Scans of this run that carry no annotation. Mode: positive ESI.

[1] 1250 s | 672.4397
TALL (50-100%): [672.439]
SHORT (0-15%): [670.923,670.413,637.903,637.401]

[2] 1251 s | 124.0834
TALL (50-100%): [124.087]
MEDIUM (15-50%): [122.096]
SHORT (0-15%): [106.064,83.060,79.054]

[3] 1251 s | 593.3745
TALL (50-100%): [593.375]
SHORT (0-15%): [199.133]

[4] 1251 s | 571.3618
TALL (50-100%): [571.362]
SHORT (0-15%): [570.859,570.356]

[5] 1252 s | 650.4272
TALL (50-100%): [650.428]
MEDIUM (15-50%): [648.423]
SHORT (0-15%): [648.911,647.908,615.890,615.388,408.215]

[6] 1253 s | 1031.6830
TALL (50-100%): [1031.682]
SHORT (0-15%): [1029.668,749.426,648.425]

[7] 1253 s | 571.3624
TALL (50-100%): [571.361]
SHORT (0-15%): [569.402]

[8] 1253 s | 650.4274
TALL (50-100%): [650.427]
MEDIUM (15-50%): [648.423]
SHORT (0-15%): [648.911,615.892,615.390,408.213]

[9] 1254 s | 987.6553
TALL (50-100%): [987.656]
SHORT (0-15%): [985.648,649.427,648.422,226.951]

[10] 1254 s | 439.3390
TALL (50-100%): [439.339]
MEDIUM (15-50%): [437.339]

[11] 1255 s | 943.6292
TALL (50-100%): [943.630]
SHORT (0-15%): [941.611]

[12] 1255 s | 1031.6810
TALL (50-100%): [1031.682]
SHORT (0-15%): [1029.678,648.424]

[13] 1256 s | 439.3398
TALL (50-100%): [439.339]
MEDIUM (15-50%): [437.339]

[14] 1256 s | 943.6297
TALL (50-100%): [943.630]
SHORT (0-15%): [226.952]

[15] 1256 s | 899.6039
TALL (50-100%): [899.604]
SHORT (0-15%): [897.595]

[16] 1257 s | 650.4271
TALL (50-100%): [650.428]
MEDIUM (15-50%): [648.423]
SHORT (0-15%): [408.214]

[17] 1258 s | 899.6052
TALL (50-100%): [899.604]

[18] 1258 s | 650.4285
TALL (50-100%): [650.427,648.423]
SHORT (0-15%): [615.421,408.216,309.279]

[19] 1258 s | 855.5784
TALL (50-100%): [855.579]
SHORT (0-15%): [853.562,649.423,226.952]

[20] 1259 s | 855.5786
TALL (50-100%): [855.579]
SHORT (0-15%): [649.426,226.951]

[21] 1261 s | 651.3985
TALL (50-100%): [651.402,649.424]
MEDIUM (15-50%): [615.423]
SHORT (0-15%): [616.426,311.293,226.951]

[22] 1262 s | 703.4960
TALL (50-100%): [703.497]
SHORT (0-15%): [701.481,672.942,672.437,671.434,638.410,637.409,362.928,226.953,90.977]

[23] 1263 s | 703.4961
TALL (50-100%): [703.496]
SHORT (0-15%): [701.480,672.438,671.429,638.413,637.407,636.423,362.929,294.939,226.952,90.977]

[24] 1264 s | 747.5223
TALL (50-100%): [747.522]
SHORT (0-15%): [745.505]

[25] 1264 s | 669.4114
TALL (50-100%): [669.413]
SHORT (0-15%): [668.415]

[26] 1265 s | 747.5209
TALL (50-100%): [747.521]
SHORT (0-15%): [745.504]

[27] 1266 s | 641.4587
TALL (50-100%): [641.458]
MEDIUM (15-50%): [639.407]
SHORT (0-15%): [639.908]

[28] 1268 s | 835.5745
TALL (50-100%): [835.575]
SHORT (0-15%): [833.560,551.302,226.951,90.976]

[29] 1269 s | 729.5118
TALL (50-100%): [729.512]
SHORT (0-15%): [727.963,693.984,693.482]

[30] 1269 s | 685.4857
TALL (50-100%): [685.486]
SHORT (0-15%): [683.937,683.434]

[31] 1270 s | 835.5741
TALL (50-100%): [835.574]
SHORT (0-15%): [833.556,551.304]

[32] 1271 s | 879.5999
TALL (50-100%): [879.601]
SHORT (0-15%): [877.586,595.330]

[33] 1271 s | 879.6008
TALL (50-100%): [879.601]
SHORT (0-15%): [877.585,595.330]

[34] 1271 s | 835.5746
TALL (50-100%): [835.574]
SHORT (0-15%): [834.059,833.548,636.421,551.301]

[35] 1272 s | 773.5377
TALL (50-100%): [773.537]
SHORT (0-15%): [638.414,637.411,636.423,463.251,226.952]

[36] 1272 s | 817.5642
TALL (50-100%): [817.564]
SHORT (0-15%): [579.295,507.276]

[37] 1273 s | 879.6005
TALL (50-100%): [879.599]
SHORT (0-15%): [877.569,595.329]

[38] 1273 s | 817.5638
TALL (50-100%): [817.564]
SHORT (0-15%): [579.296,507.278]

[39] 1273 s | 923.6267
TALL (50-100%): [923.627]
SHORT (0-15%): [921.610,639.354]

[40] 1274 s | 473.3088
TALL (50-100%): [473.309]
SHORT (0-15%): [473.345,472.805,472.301]

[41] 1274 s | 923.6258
TALL (50-100%): [923.627]
SHORT (0-15%): [921.602,639.353]

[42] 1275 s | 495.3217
TALL (50-100%): [495.321]
SHORT (0-15%): [311.294]

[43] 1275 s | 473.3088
TALL (50-100%): [473.308]
SHORT (0-15%): [473.345,472.804,472.299]

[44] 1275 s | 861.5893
TALL (50-100%): [861.590]
SHORT (0-15%): [551.304]

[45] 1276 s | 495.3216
TALL (50-100%): [495.321]
SHORT (0-15%): [311.295]

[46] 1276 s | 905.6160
TALL (50-100%): [905.616]
SHORT (0-15%): [704.411,667.349,637.417,636.426,595.328]

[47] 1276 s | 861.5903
TALL (50-100%): [861.590]

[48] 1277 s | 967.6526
TALL (50-100%): [967.652]
SHORT (0-15%): [965.626,683.383]

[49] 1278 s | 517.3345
TALL (50-100%): [517.334]
SHORT (0-15%): [312.299,311.295]

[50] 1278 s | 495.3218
TALL (50-100%): [495.320]
SHORT (0-15%): [311.294]

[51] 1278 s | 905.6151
TALL (50-100%): [905.615]
SHORT (0-15%): [903.607,704.412,637.413,636.423,595.328]

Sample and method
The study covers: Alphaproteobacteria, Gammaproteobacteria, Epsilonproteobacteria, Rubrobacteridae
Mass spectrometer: maXis
Study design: Sixty difficult-to-grow marine and terrestrial bacterial strains from four phyla were cultivated and their intracellular metabolomes profiled by LC-MS/MS. The aim was to compare metabolic potential across strains and phyla and pre-select promising producers of novel natural products. The design has one extract per strain and no treatment groups.
Sample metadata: material: bacterial cells; method: C18 reversed phase, positive ESI, maXis QToF; extract: acetone extract of biomass
Study: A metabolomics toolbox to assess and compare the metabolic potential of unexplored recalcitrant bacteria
